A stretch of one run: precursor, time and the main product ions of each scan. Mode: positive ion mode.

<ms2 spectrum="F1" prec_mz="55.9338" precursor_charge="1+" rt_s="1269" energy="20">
<Mz>55.934</Mz>
<abundance>100</abundance>
</ms2>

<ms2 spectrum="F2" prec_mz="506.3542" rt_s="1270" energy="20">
<Mz>96.101 113.963 145.868 166.964 180.960 181.102 193.919 209.044 209.196 253.046 257.258 265.271 267.078 290.814 304.145 329.226 344.145 384.155 403.959 412.252 412.954 424.082 460.703 481.790 483.048 484.722 498.395</Mz>
<abundance>13 100 13 13 42 38 52 68 13 35 13 45 38 48 33 13 57 48 13 13 38 39 51 41 25 68 13</abundance>
</ms2>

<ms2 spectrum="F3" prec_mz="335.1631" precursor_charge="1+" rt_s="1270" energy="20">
<Mz>43.017 43.030 143.002 144.859 156.887 157.054 194.849 225.888 246.787 277.015</Mz>
<abundance>100 16 58 63 53 16 88 74 16 16</abundance>
</ms2>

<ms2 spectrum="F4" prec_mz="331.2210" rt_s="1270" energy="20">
<Mz>67.058 105.867 133.910 150.912 165.865 177.161 180.008 205.949 213.752 225.185 265.701 266.909 331.219</Mz>
<abundance>44 10 57 15 57 64 10 48 10 10 10 44 100</abundance>
</ms2>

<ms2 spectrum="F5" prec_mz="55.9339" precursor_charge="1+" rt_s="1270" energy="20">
<Mz>55.934</Mz>
<abundance>100</abundance>
</ms2>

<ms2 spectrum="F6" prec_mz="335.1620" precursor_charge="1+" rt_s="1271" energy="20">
<Mz>51.939 53.042 126.982 134.978 135.975 140.903 142.817 143.048 157.859 158.069 162.989 171.995 172.861 174.860 182.059 196.019 218.811 225.042 230.922 251.907 261.051 271.901 299.979 331.129</Mz>
<abundance>57 96 66 77 86 16 16 34 66 84 100 59 79 86 16 68 16 96 54 82 39 84 16 41</abundance>
</ms2>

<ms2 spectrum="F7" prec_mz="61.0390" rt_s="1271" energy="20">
<Mz>44.013 53.573</Mz>
<abundance>100 22</abundance>
</ms2>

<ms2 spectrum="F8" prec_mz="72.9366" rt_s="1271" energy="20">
<Mz>55.934</Mz>
<abundance>100</abundance>
</ms2>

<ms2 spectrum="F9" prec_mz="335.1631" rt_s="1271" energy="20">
<Mz>44.050 54.937 58.027 60.052 83.021 110.066 130.868 131.021 159.038 183.988 188.983 199.027 209.897 218.071 220.220 221.874 248.965 250.903 288.855 333.148 335.166</Mz>
<abundance>14 57 94 71 100 31 25 45 14 86 25 82 42 34 15 60 66 54 45 71 49</abundance>
</ms2>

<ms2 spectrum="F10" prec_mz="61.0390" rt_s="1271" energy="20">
<Mz>43.983 47.985</Mz>
<abundance>100 31</abundance>
</ms2>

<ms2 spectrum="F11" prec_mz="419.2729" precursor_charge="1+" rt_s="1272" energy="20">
<Mz>43.054 77.042 80.050 93.067 98.984 117.875 128.952 132.981 157.989 162.995 163.013 184.070 206.923 215.887 225.034 228.794 234.875 237.991 284.260 304.214 322.229 334.168 335.164 338.884 341.174 360.173 365.779 419.273</Mz>
<abundance>8 14 11 10 8 11 10 12 11 14 14 8 8 12 8 8 9 9 10 8 8 10 26 9 16 12 11 100</abundance>
</ms2>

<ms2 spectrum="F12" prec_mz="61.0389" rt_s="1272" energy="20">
<Mz>52.483 55.464 56.861</Mz>
<abundance>100 100 100</abundance>
</ms2>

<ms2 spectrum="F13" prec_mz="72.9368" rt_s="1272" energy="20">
<Mz>55.933 72.936</Mz>
<abundance>100 95</abundance>
</ms2>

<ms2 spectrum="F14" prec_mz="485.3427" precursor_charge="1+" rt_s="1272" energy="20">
<Mz>43.055 45.034 60.950 61.039 121.062 133.080 149.017 162.943 186.080 188.941 193.219 202.828 247.197 255.082 272.932 291.230 316.183 335.256 391.739 401.949 426.311 468.730 476.743</Mz>
<abundance>38 100 12 67 53 84 12 30 59 58 12 53 71 34 21 59 42 52 12 33 90 12 22</abundance>
</ms2>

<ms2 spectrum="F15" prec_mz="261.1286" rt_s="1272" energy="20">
<Mz>56.943 72.938 89.057 90.052 97.989 136.952 146.172 156.928 172.017 219.002 242.879 259.094 261.127</Mz>
<abundance>27 40 39 36 57 50 8 8 26 39 24 18 100</abundance>
</ms2>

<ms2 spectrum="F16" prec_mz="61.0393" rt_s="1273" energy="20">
<Mz>60.986</Mz>
<abundance>100</abundance>
</ms2>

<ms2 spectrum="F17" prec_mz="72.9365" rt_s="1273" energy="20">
<Mz>55.934 57.934 69.842</Mz>
<abundance>100 17 5</abundance>
</ms2>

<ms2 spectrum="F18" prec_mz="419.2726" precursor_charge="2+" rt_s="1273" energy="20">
<Mz>41.038 70.956 71.083 83.085 86.095 110.104 112.048 148.988 154.975 170.912 193.831 220.972 228.058 270.143 270.800 300.183 303.101 335.165 337.183 353.175 359.175 362.185 419.272 421.281 478.324 478.346 504.338 506.355</Mz>
<abundance>24 23 48 19 42 33 38 22 24 22 31 19 22 31 25 37 23 59 19 18 35 24 100 20 43 19 39 30</abundance>
</ms2>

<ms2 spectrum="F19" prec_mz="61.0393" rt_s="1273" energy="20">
<Mz>47.871</Mz>
<abundance>100</abundance>
</ms2>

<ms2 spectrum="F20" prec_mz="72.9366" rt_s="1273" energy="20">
<Mz>55.935 60.756 72.934</Mz>
<abundance>100 5 21</abundance>
</ms2>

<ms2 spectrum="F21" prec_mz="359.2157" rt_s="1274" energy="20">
<Mz>72.936 114.948 135.011 136.927 149.011 156.071 172.860 177.869 188.873 208.828 215.866 216.851 216.881 223.051 258.915 260.912 289.941 297.153 328.811 359.219</Mz>
<abundance>48 48 13 18 83 13 100 39 34 46 46 56 69 51 76 24 15 44 17 100</abundance>
</ms2>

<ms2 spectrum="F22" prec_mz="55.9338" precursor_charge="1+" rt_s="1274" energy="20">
<Mz>43.998 55.934</Mz>
<abundance>1 100</abundance>
</ms2>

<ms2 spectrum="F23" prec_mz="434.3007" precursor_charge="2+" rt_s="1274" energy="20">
<Mz>41.040 55.054 60.044 117.460 124.998 176.148 184.073 199.919 217.194 237.991 260.794 264.271 293.172 300.423 313.200 337.271 371.258 373.002 394.109 401.835 405.278 425.788 426.301 454.350 474.891 509.087 546.393 668.531</Mz>
<abundance>45 47 60 33 36 31 67 39 37 77 50 34 58 58 44 30 26 31 28 41 76 100 50 42 27 23 37 31</abundance>
</ms2>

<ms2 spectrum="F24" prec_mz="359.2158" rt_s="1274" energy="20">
<Mz>55.934 57.966 72.936 93.069 134.006 170.018 172.861 184.860 187.146 200.135 207.852 210.221 231.173 248.900 277.875 322.948 334.144 351.904 359.215</Mz>
<abundance>41 10 58 10 47 10 41 51 35 10 44 10 59 42 63 29 10 16 100</abundance>
</ms2>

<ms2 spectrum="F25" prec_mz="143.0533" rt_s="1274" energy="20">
<Mz>58.942 109.835 131.385</Mz>
<abundance>100 41 41</abundance>
</ms2>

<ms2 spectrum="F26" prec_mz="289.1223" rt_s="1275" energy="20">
<Mz>51.939 55.934 147.032 172.862 184.886 228.977 257.067 289.121</Mz>
<abundance>79 68 24 58 79 100 24 90</abundance>
</ms2>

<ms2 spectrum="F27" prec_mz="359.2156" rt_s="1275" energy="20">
<Mz>61.041 72.936 128.871 146.957 172.859 174.870 175.057 180.114 188.783 232.858 239.880 295.894 299.145 323.796 359.219</Mz>
<abundance>20 62 53 20 62 47 67 100 16 49 65 53 64 71 69</abundance>
</ms2>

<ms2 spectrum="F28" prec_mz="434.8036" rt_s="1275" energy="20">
<Mz>45.032 67.017 122.974 132.965 136.179 148.967 155.009 168.866 219.801 257.002 264.237 265.248 275.071 278.796 283.259 290.851 310.879 328.955 335.162 337.269 354.812 357.848 386.182 390.210 411.206 424.286 425.292 433.289</Mz>
<abundance>84 12 62 74 12 49 41 73 77 23 49 27 58 44 45 47 55 70 100 48 33 60 93 44 52 71 51 29</abundance>
</ms2>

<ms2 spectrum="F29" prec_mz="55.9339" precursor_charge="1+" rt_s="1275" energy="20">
<Mz>55.934</Mz>
<abundance>100</abundance>
</ms2>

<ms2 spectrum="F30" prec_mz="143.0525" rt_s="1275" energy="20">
<Mz>50.159 54.946 55.935 103.128</Mz>
<abundance>25 100 100 25</abundance>
</ms2>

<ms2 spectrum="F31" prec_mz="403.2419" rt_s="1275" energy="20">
<Mz>50.953 53.038 61.040 100.906 125.002 129.008 159.018 232.832 241.018 251.099 277.106 303.003 318.978 349.116 397.127 403.241</Mz>
<abundance>4 20 17 4 24 31 4 23 12 4 8 4 18 14 4 100</abundance>
</ms2>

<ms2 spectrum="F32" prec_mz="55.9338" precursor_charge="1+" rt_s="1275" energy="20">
<Mz>55.934 56.012</Mz>
<abundance>100 2</abundance>
</ms2>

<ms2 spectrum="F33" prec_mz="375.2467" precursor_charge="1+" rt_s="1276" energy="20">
<Mz>99.045 119.941 155.859 158.061 184.071 189.888 198.865 199.881 245.955 248.868 250.104 252.856 252.870 258.894 262.890 269.244 285.152 289.794 312.876 332.884 375.246</Mz>
<abundance>2 2 6 5 9 12 10 10 2 7 8 6 12 9 8 8 2 6 15 10 100</abundance>
</ms2>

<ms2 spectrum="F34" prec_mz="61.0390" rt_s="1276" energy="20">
<Mz>43.982</Mz>
<abundance>100</abundance>
</ms2>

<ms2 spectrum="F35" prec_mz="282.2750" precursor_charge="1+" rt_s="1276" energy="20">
<Mz>43.017 45.033 56.018 57.071 72.937 92.957 144.958 178.975 190.873 201.974 218.874 235.056 253.000 264.295</Mz>
<abundance>26 100 6 44 37 6 21 29 32 30 35 25 20 14</abundance>
</ms2>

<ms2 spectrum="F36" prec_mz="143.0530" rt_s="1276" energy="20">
<Mz>46.221 47.919 57.651 67.188 72.922 118.168</Mz>
<abundance>45 45 45 45 100 45</abundance>
</ms2>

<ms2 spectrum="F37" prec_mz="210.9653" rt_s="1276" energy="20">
<Mz>44.015 66.062 109.025 117.968 131.983 167.084 176.944</Mz>
<abundance>96 18 66 100 76 74 82</abundance>
</ms2>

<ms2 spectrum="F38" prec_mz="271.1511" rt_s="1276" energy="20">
<Mz>41.047 45.034 53.038 55.935 56.935 90.902 112.986 150.938 168.950 182.976 192.911 207.054 212.866 213.891 245.894 247.921</Mz>
<abundance>13 100 45 42 45 48 10 38 29 22 41 10 23 24 41 10</abundance>
</ms2>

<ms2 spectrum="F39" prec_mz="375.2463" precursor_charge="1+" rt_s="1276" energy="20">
<Mz>43.054 55.935 59.050 137.868 137.964 155.857 156.836 172.999 173.868 180.994 182.051 197.869 218.823 226.878 230.985 231.877 246.841 288.819 305.906 309.906 340.240 375.247</Mz>
<abundance>6 5 4 7 6 3 1 4 5 7 1 5 8 3 5 6 4 2 2 5 1 100</abundance>
</ms2>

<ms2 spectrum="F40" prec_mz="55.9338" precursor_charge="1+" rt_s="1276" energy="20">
<Mz>49.202 50.297 51.746 55.934</Mz>
<abundance>3 3 3 100</abundance>
</ms2>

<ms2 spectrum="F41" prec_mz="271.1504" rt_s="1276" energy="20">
<Mz>43.018 44.259 45.033 46.038 55.054 55.934 57.069 78.376 79.040 104.792 150.936 168.943 170.946 176.972 178.917 186.063 190.945 192.560 254.242</Mz>
<abundance>47 8 100 41 41 53 53 8 8 8 34 33 14 28 26 8 33 8 30</abundance>
</ms2>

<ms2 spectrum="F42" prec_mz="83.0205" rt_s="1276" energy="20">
<Mz>44.412</Mz>
<abundance>100</abundance>
</ms2>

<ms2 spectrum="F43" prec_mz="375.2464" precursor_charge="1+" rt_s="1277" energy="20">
<Mz>43.017 45.033 55.935 72.936 173.025 176.090 186.870 227.865 250.905 269.884 292.731 321.267 359.686 375.247</Mz>
<abundance>4 5 13 8 7 1 4 4 5 3 4 1 2 100</abundance>
</ms2>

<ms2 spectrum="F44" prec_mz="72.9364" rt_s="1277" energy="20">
<Mz>43.932 55.933 56.932 59.991 72.939</Mz>
<abundance>10 100 26 10 34</abundance>
</ms2>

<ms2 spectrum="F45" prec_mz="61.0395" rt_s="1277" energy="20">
<Mz>44.012 44.128 52.208</Mz>
<abundance>100 20 20</abundance>
</ms2>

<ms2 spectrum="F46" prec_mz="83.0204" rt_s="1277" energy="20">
<Mz>51.939 68.015</Mz>
<abundance>100 20</abundance>
</ms2>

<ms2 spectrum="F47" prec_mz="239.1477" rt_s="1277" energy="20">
<Mz>45.033 57.934 72.936 73.930 143.042 164.982 178.999</Mz>
<abundance>100 6 8 11 10 14 12</abundance>
</ms2>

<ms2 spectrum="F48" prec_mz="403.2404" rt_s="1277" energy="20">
<Mz>45.940 156.050 164.869 175.869 227.863 270.255 271.852 278.277 307.864 310.377 313.848 316.057 329.218 333.165 347.388 357.099 372.804 376.656 403.241</Mz>
<abundance>11 57 47 43 36 46 19 11 56 88 35 51 32 41 57 85 11 11 100</abundance>
</ms2>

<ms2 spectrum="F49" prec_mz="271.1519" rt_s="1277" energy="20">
<Mz>41.039 64.930 113.960 123.947 149.937 150.934 210.965 212.960 248.910 254.249</Mz>
<abundance>100 10 44 43 51 44 15 40 35 27</abundance>
</ms2>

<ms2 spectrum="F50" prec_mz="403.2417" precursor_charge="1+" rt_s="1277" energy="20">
<Mz>76.875 164.828 184.077 190.054 260.823 282.884 297.241 298.815 325.955 403.242</Mz>
<abundance>8 31 30 32 14 49 20 18 18 100</abundance>
</ms2>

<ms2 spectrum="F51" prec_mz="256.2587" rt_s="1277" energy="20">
<Mz>51.939 55.053 55.935 59.049 73.029 76.927 118.855 156.989 159.967 204.980 240.231 251.843 253.991</Mz>
<abundance>58 78 100 94 97 64 14 62 56 70 55 22 27</abundance>
</ms2>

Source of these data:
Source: Homo sapiens
MS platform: Bruker TIMS tof MS
Preparation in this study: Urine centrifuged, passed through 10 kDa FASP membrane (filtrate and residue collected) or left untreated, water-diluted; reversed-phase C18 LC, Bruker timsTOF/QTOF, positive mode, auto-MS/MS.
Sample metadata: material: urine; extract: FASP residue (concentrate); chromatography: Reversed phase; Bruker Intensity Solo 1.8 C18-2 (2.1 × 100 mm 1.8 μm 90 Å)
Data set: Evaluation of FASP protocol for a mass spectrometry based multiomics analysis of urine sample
